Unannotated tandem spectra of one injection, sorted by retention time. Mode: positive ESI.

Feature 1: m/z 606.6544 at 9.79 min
strong (>30%): 606.6530
medium (5-30%): 267.2634 323.3271 604.6705
weak (<5%): 137.1323 270.3091 296.3319 298.3501 326.3710 328.3547 352.4000 356.3931 370.3672 590.6515

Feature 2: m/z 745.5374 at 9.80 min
strong (>30%): 335.2171 433.3068 497.2786 745.5342
medium (5-30%): 189.1276 207.0993 336.2174 434.3076 435.3289 441.2080 498.2787 657.4521 702.4353 743.5070

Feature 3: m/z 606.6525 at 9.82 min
strong (>30%): 606.6545
medium (5-30%): 284.3268 296.3264 323.3269
weak (<5%): 267.2614 282.3167 285.3234 294.3170 298.3126 327.3773 328.3583 352.3918 590.6204 604.6422

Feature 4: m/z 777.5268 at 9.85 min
strong (>30%): 433.3090 434.3093 605.4169
medium (5-30%): 184.0748 195.0961 227.1230 351.2137 460.2814 492.3197 493.3331 505.3403 606.4235 607.4194 777.5250

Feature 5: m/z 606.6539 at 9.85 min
strong (>30%): 606.6540
medium (5-30%): 296.3235 323.3292
weak (<5%): 177.0947 194.1248 267.2668 284.3346 298.3457 324.3336 340.3874 356.3885 479.2768 590.6572 604.6625

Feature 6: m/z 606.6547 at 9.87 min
strong (>30%): 606.6542
medium (5-30%): 352.3884
weak (<5%): 97.1047 177.0903 195.0594 267.2737 268.2701 282.3217 300.3403 328.3529 338.3759 479.2639 590.6799 604.6705

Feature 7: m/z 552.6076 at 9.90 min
strong (>30%): 296.3283 356.3879 550.6220 552.6044
medium (5-30%): 97.1062 267.2608 272.2874 284.3343 297.3337 300.3285 338.3792 357.3885 534.6068 535.5983

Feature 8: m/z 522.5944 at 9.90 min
strong (>30%): 522.5948
medium (5-30%): 270.3084 328.3586 356.3854 520.5807
weak (<5%): 200.2412 239.2379 268.3034 282.3240 284.3353 285.3387 296.3407 300.3297 338.3765

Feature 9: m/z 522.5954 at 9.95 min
strong (>30%): 522.5933
medium (5-30%): 270.3145 328.3506 520.5800
weak (<5%): 202.1231 256.2986 267.2699 268.3022 284.3286 296.3313 300.3632 310.3379 329.3591 506.5690

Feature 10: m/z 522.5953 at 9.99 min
strong (>30%): 522.5956
medium (5-30%): 296.3375 520.5777
weak (<5%): 95.0819 239.2375 268.2940 270.3154 284.3281 300.3251 310.3444 312.3600 328.3616 506.5597 507.5776

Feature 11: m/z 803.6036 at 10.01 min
strong (>30%): 673.4625 674.4634
medium (5-30%): 195.0947 319.2225 417.2139 489.3563 490.3534 561.3810 661.4642 675.4634 785.5831 803.5988
weak (<5%): 365.1553 436.2738

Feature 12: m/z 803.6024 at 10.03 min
strong (>30%): 673.4636 674.4714
medium (5-30%): 417.2284 461.3587 467.3819 489.2439 489.3498 501.3469 561.3557 603.4254 661.4616 675.4696 785.5989 803.5985

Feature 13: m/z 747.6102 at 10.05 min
strong (>30%): 747.6100
medium (5-30%): 745.5875
weak (<5%): 119.0847 135.1155 325.0803 433.3123 435.3304 468.3570 606.4325 618.4144 621.3140 657.4621 658.4545 745.5242

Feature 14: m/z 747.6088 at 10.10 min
strong (>30%): 747.6111
medium (5-30%): 335.2243 433.3030 435.3309
weak (<5%): 207.0992 221.1096 240.9806 337.2331 407.2053 434.3136 467.3822 616.4429 621.3188 657.4453

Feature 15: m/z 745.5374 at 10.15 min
strong (>30%): 433.3077
medium (5-30%): 247.1297 335.2184 434.3102 492.3155 505.3268 617.4122 657.4507 658.4573 745.5349
weak (<5%): 435.3176 506.3379 616.4439 727.5267

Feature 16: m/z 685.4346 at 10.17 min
strong (>30%): 685.4350

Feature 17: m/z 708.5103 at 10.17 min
strong (>30%): 495.2649 551.3275 552.3320 607.3900 608.3925 663.4534
medium (5-30%): 439.2025 496.2673 553.3311 609.3984 664.4554 665.4571
weak (<5%): 440.2098

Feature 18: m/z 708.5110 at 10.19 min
strong (>30%): 495.2646 551.3268 552.3305 607.3901 608.3932 663.4537
medium (5-30%): 439.2019 496.2681 497.2710 553.3364 609.3952 664.4545 665.4589

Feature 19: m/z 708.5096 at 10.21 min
strong (>30%): 495.2636 551.3267 552.3317 607.3890 608.3933 663.4522
medium (5-30%): 439.2018 440.2024 496.2665 553.3316 609.3900 664.4542 665.4597

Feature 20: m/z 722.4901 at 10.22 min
strong (>30%): 495.2647 551.3270 607.3887 685.4349
medium (5-30%): 439.2027 496.2672 552.3298 608.3924 663.4547 664.4578 686.4375
weak (<5%): 609.3988

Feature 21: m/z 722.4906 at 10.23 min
strong (>30%): 495.2638 551.3257 685.4324
medium (5-30%): 439.2032 496.2664 552.3297 607.3874 608.3903 663.4520 664.4524 686.4371

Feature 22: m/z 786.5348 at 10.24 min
strong (>30%): 124.0871
medium (5-30%): 122.0982 123.0938 125.0847 495.2664 496.2705 551.3312 607.3903 608.3959 663.4507
weak (<5%): 552.3275

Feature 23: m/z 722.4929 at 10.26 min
strong (>30%): 685.4338
medium (5-30%): 495.2642 496.2700 551.3286 607.3912 686.4413
weak (<5%): 552.3320 663.4532

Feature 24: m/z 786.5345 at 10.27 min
strong (>30%): 124.0872
medium (5-30%): 125.0845 663.4542
weak (<5%): 551.3351

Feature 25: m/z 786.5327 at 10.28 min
strong (>30%): 124.0872
medium (5-30%): 123.0934 125.0880 551.3226
weak (<5%): 184.0705

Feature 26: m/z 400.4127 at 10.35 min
strong (>30%): 282.3164 344.3468
medium (5-30%): 133.9934 194.1609 212.2404 227.0184 246.0417 283.3170 284.3295 285.3296 296.3236 314.3313 397.3242 398.2946

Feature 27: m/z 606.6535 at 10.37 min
strong (>30%): 606.6530
medium (5-30%): 267.2708 296.3300 352.3922
weak (<5%): 282.3120 284.3267 294.3098 297.3361 298.3083 323.3280 329.3418 356.3941 590.6648 604.6402

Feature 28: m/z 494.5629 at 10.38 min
strong (>30%): 494.5636
medium (5-30%): 300.3255 491.4395 492.4501 492.5529
weak (<5%): 193.0789 242.2836 268.3047 279.1649 282.3215 284.3355 336.7973 356.3636 491.3660

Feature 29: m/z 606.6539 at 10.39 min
strong (>30%): 606.6533
medium (5-30%): 267.2671 296.3307 323.3250
weak (<5%): 270.3187 282.3139 297.3311 328.3595 352.3908 353.3891 590.6604 604.4886 604.6141 604.6727

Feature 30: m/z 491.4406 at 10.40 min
strong (>30%): 491.4424
medium (5-30%): 107.0852 131.0871 242.2788 273.0313 333.7913 363.1335 489.2928
weak (<5%): 270.3109 394.2153

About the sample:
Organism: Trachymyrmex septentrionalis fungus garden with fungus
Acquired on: maXis
Study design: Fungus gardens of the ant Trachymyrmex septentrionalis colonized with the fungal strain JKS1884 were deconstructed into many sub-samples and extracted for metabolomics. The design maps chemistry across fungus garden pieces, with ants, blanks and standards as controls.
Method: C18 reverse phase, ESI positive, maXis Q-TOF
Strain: JKS1884
Extract: dichloromethane-methanol 2:1
Material: fungus garden
Study: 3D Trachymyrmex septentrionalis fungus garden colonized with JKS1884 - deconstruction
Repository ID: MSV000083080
